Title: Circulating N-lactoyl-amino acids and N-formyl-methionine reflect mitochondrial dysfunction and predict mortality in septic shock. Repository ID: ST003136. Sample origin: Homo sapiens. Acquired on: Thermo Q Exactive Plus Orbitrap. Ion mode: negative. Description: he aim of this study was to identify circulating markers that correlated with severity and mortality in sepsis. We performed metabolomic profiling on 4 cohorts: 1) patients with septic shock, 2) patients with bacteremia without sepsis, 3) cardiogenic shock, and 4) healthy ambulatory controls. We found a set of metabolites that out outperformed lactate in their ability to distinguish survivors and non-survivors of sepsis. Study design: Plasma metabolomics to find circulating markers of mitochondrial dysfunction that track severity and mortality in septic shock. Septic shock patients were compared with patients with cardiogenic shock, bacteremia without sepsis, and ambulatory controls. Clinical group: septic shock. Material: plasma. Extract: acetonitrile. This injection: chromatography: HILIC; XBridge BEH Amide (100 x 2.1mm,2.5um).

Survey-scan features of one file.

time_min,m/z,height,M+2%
3.04,284.089,6.0e5,-
3.04,178.129,3.6e5,-
3.04,469.194,3.1e5,-
3.04,333.084,2.8e5,-
3.04,368.067,2.7e5,-
3.04,324.095,1.9e5,-
3.04,236.043,1.1e5,-
3.04,509.152,7.9e4,-
3.06,216.033,1.1e6,-
3.06,329.056,6.0e5,-
3.06,91.030,3.1e5,-
3.06,172.000,2.0e5,-
3.08,407.169,9.9e5,-
3.08,343.053,8.7e5,-
3.08,360.109,2.4e5,-
3.08,344.157,1.7e5,-
3.08,376.104,1.2e5,-
3.08,349.079,1.1e5,-
3.08,392.085,9.3e4,-
3.08,106.041,8.7e4,-
3.08,510.117,8.4e4,-
3.08,122.976,7.9e4,-
3.10,135.031,8.5e5,-
3.10,179.047,8.4e5,-
3.10,221.067,4.5e5,-
3.10,260.054,3.2e5,-
3.10,477.101,2.0e5,-
3.10,309.060,1.3e5,-
3.10,145.051,1.0e5,-
3.10,168.038,1.0e5,-
3.12,141.092,1.1e6,-
3.12,83.025,1.1e6,-
3.12,155.002,6.4e5,-
3.12,200.033,2.2e5,-
3.12,383.047,2.1e5,-
3.12,124.002,1.8e5,-
3.12,191.011,1.2e5,-
3.12,561.182,1.1e5,-
3.12,441.250,8.9e4,-
3.14,807.522,1.4e5,-
3.14,559.122,8.4e4,-
3.14,156.013,8.4e4,-
3.15,178.043,1.2e6,-
3.15,101.061,1.1e6,-
3.15,236.010,6.1e5,-
3.15,195.087,5.9e5,-
3.15,135.066,5.7e5,-
3.15,238.007,1.7e5,-
3.15,344.208,1.4e5,-
3.17,197.808,3.9e5,-
3.17,195.811,3.9e5,-
3.17,113.049,3.9e5,-
3.17,199.805,2.6e5,-
3.17,202.072,2.2e5,-
3.17,435.089,1.5e5,-
3.17,499.204,1.2e5,-
3.17,300.989,1.2e5,-
3.17,72.009,1.2e5,-
3.17,303.083,1.0e5,-
3.17,575.128,7.9e4,-
3.19,94.925,1.5e6,-
3.19,471.126,7.3e5,-
3.19,405.132,5.9e5,28
3.19,422.121,3.2e5,-
3.19,369.033,3.0e5,-
3.19,287.012,2.9e5,-
3.19,455.120,2.9e5,-
3.19,189.000,2.6e5,-
3.19,317.066,2.3e5,-
3.19,214.036,2.3e5,-
3.19,213.017,2.2e5,-
3.19,339.050,2.2e5,-
3.19,305.127,2.0e5,-
3.19,432.105,1.9e5,-
3.19,142.066,1.8e5,-
3.19,315.120,1.6e5,-
3.19,154.051,1.4e5,-
3.19,92.026,1.2e5,-
3.19,356.140,1.2e5,-
3.19,116.973,1.1e5,-
3.21,243.062,1.5e6,-
3.21,285.015,8.3e5,-
3.21,149.987,3.9e5,-
3.21,132.900,1.9e5,-
3.21,178.022,1.7e5,-
3.21,342.973,1.5e5,-
3.21,171.043,1.4e5,-
3.23,124.016,1.4e6,-
3.23,178.026,1.2e6,-
3.23,159.030,1.1e6,-
3.23,177.971,1.0e6,-
3.23,138.032,8.3e5,-
3.23,263.033,7.8e5,-
3.23,130.023,6.2e5,-
3.23,178.064,5.5e5,-
3.23,178.129,5.0e5,-
3.23,367.035,4.5e5,-
3.23,111.020,3.2e5,-
3.23,245.139,3.0e5,-
3.23,171.008,3.0e5,-
3.23,100.004,2.7e5,-
3.23,265.030,2.6e5,-
3.23,80.965,1.9e5,-
3.23,300.099,1.7e5,-
3.23,182.046,1.5e5,-
3.23,262.039,1.4e5,-
3.23,142.999,1.3e5,-
3.23,271.083,1.3e5,-
3.23,262.620,1.2e5,-
3.23,168.033,1.1e5,-
3.23,111.407,1.1e5,-
3.25,136.892,1.1e6,-
3.25,85.030,8.2e5,-
3.25,281.114,7.7e5,-
3.25,187.003,7.0e5,-
3.25,148.040,6.6e5,-
3.25,236.093,3.1e5,-
3.25,93.034,2.9e5,-
3.25,257.078,1.6e5,-
3.25,337.057,1.5e5,-
3.25,137.892,1.5e5,-
3.25,215.014,1.2e5,-
3.25,560.079,8.2e4,-
3.27,179.047,1.4e6,-
3.27,96.970,9.8e5,-
3.27,77.040,6.2e5,-
3.27,110.036,2.2e5,-
3.27,291.075,2.0e5,-
3.27,226.049,1.8e5,-
3.27,93.010,1.7e5,-
3.27,160.040,1.7e5,-
3.27,217.108,1.2e5,-
3.27,372.120,8.9e4,-
3.29,132.045,4.1e5,-
3.29,135.895,4.1e5,-
3.29,215.092,3.6e5,-
3.29,179.355,3.0e5,-
3.29,176.761,3.0e5,-
3.29,140.046,2.2e5,-
3.29,298.093,1.9e5,-
3.29,375.065,1.8e5,-
3.29,79.957,1.6e5,-
3.29,239.009,1.5e5,-
3.29,247.038,1.1e5,-
3.29,228.993,1.1e5,-
3.31,334.117,7.6e5,-
3.31,178.132,7.3e5,-
3.31,177.973,7.2e5,-
3.31,149.046,5.0e5,-
3.31,321.042,5.0e5,-
3.31,302.114,4.6e5,-
3.31,263.063,4.6e5,-
3.31,112.012,4.0e5,-
3.31,112.092,3.6e5,-
3.31,149.025,2.9e5,-
3.31,112.040,2.8e5,-
3.31,389.137,2.5e5,-
3.31,265.060,2.4e5,-
3.31,80.965,2.3e5,-
3.31,192.070,1.8e5,-
3.31,126.056,1.5e5,-
3.31,403.197,1.2e5,-
3.31,123.902,1.1e5,-
3.33,257.151,1.7e6,-
3.33,319.045,1.7e6,-
3.33,221.030,1.3e6,-
3.33,161.009,7.3e5,-
3.33,315.075,7.0e5,-
3.33,465.249,6.5e5,-
3.33,206.082,6.0e5,-
3.33,98.967,5.7e5,-
3.33,162.839,5.5e5,-
3.33,108.902,5.1e5,-
3.33,225.065,4.5e5,-
3.33,261.088,3.8e5,-
3.33,210.842,3.4e5,-
3.33,389.182,3.3e5,-
3.33,256.132,3.2e5,-
3.33,289.002,3.1e5,-
3.33,329.161,3.1e5,-
3.33,419.221,3.0e5,-
3.33,240.028,2.7e5,-
3.33,154.881,2.6e5,-
3.33,181.058,2.5e5,-
3.33,317.073,2.5e5,-
3.33,336.115,2.4e5,-
3.33,419.111,2.3e5,-
3.33,212.839,2.2e5,-
3.33,303.111,2.0e5,-
3.33,145.014,2.0e5,-
3.33,270.044,1.6e5,-
3.33,127.051,1.5e5,-
3.33,311.070,1.4e5,-
3.33,166.033,1.2e5,-
3.33,169.834,1.2e5,-
3.33,108.046,1.1e5,-
3.35,291.112,1.6e6,33
3.35,252.124,1.5e6,-
3.35,353.137,1.3e6,24
3.35,353.161,1.0e6,-
3.35,248.096,1.0e6,-
3.35,229.039,9.5e5,-
3.35,149.072,9.3e5,-
3.35,96.922,9.1e5,-
3.35,393.060,8.4e5,29
3.35,233.022,7.9e5,-
3.35,98.025,7.9e5,-
3.35,152.884,7.6e5,-
3.35,92.051,7.5e5,-
3.35,188.093,7.4e5,-
3.35,361.150,7.0e5,-
3.35,238.108,6.7e5,-
3.35,160.842,6.2e5,-
3.35,150.887,6.1e5,-
3.35,159.103,5.9e5,-
3.35,212.065,4.8e5,-
3.35,341.124,4.8e5,-
3.35,162.023,4.7e5,-
3.35,270.798,4.2e5,-
3.35,195.103,4.2e5,-
3.35,268.801,4.1e5,-
3.35,238.072,3.8e5,-
3.35,226.997,3.7e5,-
3.35,377.218,3.7e5,-
3.35,184.007,3.5e5,-
3.35,208.845,3.5e5,-
3.35,294.993,3.5e5,-
3.35,266.804,3.4e5,-
3.35,257.067,3.2e5,-
3.35,142.014,3.0e5,-
3.35,152.035,3.0e5,-
3.35,377.182,3.0e5,-
3.35,220.061,2.9e5,-
3.35,127.015,2.9e5,-
3.35,231.035,2.8e5,-
3.35,274.085,2.6e5,-
3.35,339.109,2.5e5,-
3.35,182.013,2.5e5,-
3.35,268.065,2.4e5,-
3.35,187.061,2.3e5,-
3.35,327.145,2.3e5,-
3.35,134.037,2.2e5,-
3.35,311.078,2.0e5,-
3.35,284.775,2.0e5,-
3.35,293.176,2.0e5,-
3.35,280.095,2.0e5,-
3.35,280.119,1.9e5,-
3.35,308.078,1.9e5,-
3.35,275.104,1.8e5,-
3.35,206.046,1.8e5,-
3.35,273.008,1.8e5,-
3.35,387.093,1.8e5,-
3.35,182.082,1.6e5,-
3.35,286.772,1.6e5,-
3.35,216.124,1.6e5,-
3.35,307.119,1.5e5,-
3.35,365.137,1.5e5,-
3.35,289.093,1.5e5,-
3.35,349.150,1.4e5,-
3.35,473.185,1.4e5,-
3.35,357.119,1.4e5,-
3.35,203.129,1.2e5,-
3.35,347.135,1.1e5,-
3.35,268.083,1.1e5,-
3.35,391.234,9.9e4,-
3.35,246.016,9.8e4,-
3.37,258.992,1.5e6,-
3.37,135.045,6.4e5,-
3.37,94.030,6.1e5,-
3.37,363.076,6.0e5,-
3.37,164.058,5.4e5,-
3.37,71.014,5.1e5,-
3.37,167.002,4.4e5,-
3.37,297.098,3.8e5,-
3.37,282.080,3.5e5,-
3.37,172.098,3.4e5,-
3.37,119.050,3.4e5,-
3.37,180.067,3.1e5,-
3.37,235.019,3.1e5,-
3.37,281.069,3.1e5,-
3.37,214.996,2.9e5,-
3.37,387.166,2.6e5,-
3.37,174.964,2.4e5,-
3.37,495.296,2.2e5,-
3.37,411.202,1.9e5,-
3.37,439.161,1.7e5,-
3.37,415.198,1.3e5,-
3.39,283.987,7.8e5,-
3.39,158.082,7.6e5,-
3.39,163.040,5.5e5,-
3.39,386.065,4.6e5,29
3.39,267.992,3.8e5,-
3.39,224.002,3.7e5,-
3.39,242.997,3.4e5,-
3.39,162.842,3.4e5,-
3.39,110.899,3.3e5,-
3.39,367.055,3.1e5,-
3.39,164.840,3.0e5,-
3.39,158.939,2.2e5,-
3.39,187.019,2.1e5,-
3.39,173.004,2.0e5,-
3.39,200.034,1.8e5,-
3.39,276.977,1.7e5,-
3.39,116.928,1.7e5,-
3.40,310.116,1.5e6,-
3.40,143.035,1.3e6,-
3.40,391.042,1.1e6,-
3.40,137.024,6.9e5,-
3.40,185.022,6.6e5,-
3.40,208.935,4.8e5,-
3.40,282.052,3.6e5,-
3.40,249.088,3.4e5,-
3.40,305.099,3.0e5,-
3.40,220.971,2.7e5,-
3.40,210.932,2.3e5,-
3.40,329.070,2.2e5,-
3.40,315.042,2.1e5,-
3.40,254.939,1.9e5,-
3.40,70.265,1.4e5,-
3.40,166.984,8.5e4,-
3.42,276.055,6.8e5,-
3.42,509.275,6.4e5,-
3.42,330.919,3.5e5,-
3.42,385.028,2.4e5,-
3.42,158.034,1.6e5,-
3.42,162.042,1.2e5,-
3.42,180.050,1.1e5,-
3.42,222.968,1.0e5,-
3.44,248.023,1.7e6,-
3.44,197.032,1.3e6,-
3.44,114.031,9.6e5,-
3.44,193.013,8.6e5,-
3.44,97.005,5.6e5,-
3.44,195.010,2.8e5,-
3.44,258.921,2.1e5,-
3.44,332.916,1.6e5,-
3.44,350.076,1.3e5,-
3.44,198.054,1.2e5,-
3.44,253.019,1.2e5,-
3.44,140.010,8.9e4,-
3.44,96.009,8.7e4,-
3.46,240.064,4.4e5,-
3.46,242.062,1.3e5,-
3.48,311.097,1.7e6,-
3.48,311.106,7.6e5,-
3.48,137.036,7.1e5,-
3.48,329.099,1.5e5,-
3.48,293.055,1.4e5,-
3.48,257.078,1.1e5,-
3.48,158.021,1.1e5,-
3.48,269.078,8.2e4,-
3.50,151.040,8.8e5,-
3.50,365.112,1.4e5,-
3.52,252.942,3.9e5,-
3.52,201.027,1.5e5,-
3.54,92.035,1.5e6,-
3.54,619.289,1.2e6,-
3.54,528.089,1.2e6,-
3.54,198.954,7.4e5,-
3.54,89.970,2.6e5,-
3.54,599.321,2.2e5,-
3.54,197.958,1.7e5,-
3.54,318.988,1.2e5,-
3.54,199.954,9.7e4,-
3.56,597.305,3.4e5,-
3.56,560.079,2.3e5,-
3.56,332.077,1.7e5,-
3.56,239.060,1.5e5,-
3.56,283.011,1.1e5,-
3.58,80.965,5.1e5,-
3.58,595.289,4.8e5,-
3.58,274.987,3.2e5,-
3.58,309.120,3.1e5,-
3.58,309.116,1.9e5,-
3.58,312.909,1.5e5,-
3.58,349.096,1.4e5,-
3.58,477.213,1.3e5,-
3.58,313.120,1.2e5,-
3.58,312.109,1.0e5,-
3.60,183.052,1.3e6,-
3.60,85.005,1.2e6,-
3.60,344.157,5.1e5,-
3.60,204.030,4.1e5,-
3.60,216.029,3.8e5,-
3.60,278.055,2.7e5,-
3.60,177.042,2.2e5,-
3.60,247.076,1.8e5,-
3.60,295.082,1.5e5,-
3.60,218.026,1.3e5,-
3.60,171.103,1.0e5,-
3.60,251.945,9.4e4,-
3.62,156.067,7.5e5,-
3.62,293.066,4.8e5,-
3.62,739.803,3.0e5,-
3.62,267.034,2.9e5,-
3.62,336.160,2.8e5,-
3.62,295.062,1.8e5,-
3.62,238.072,1.8e5,-
3.62,445.208,1.1e5,-
3.62,106.923,8.4e4,-
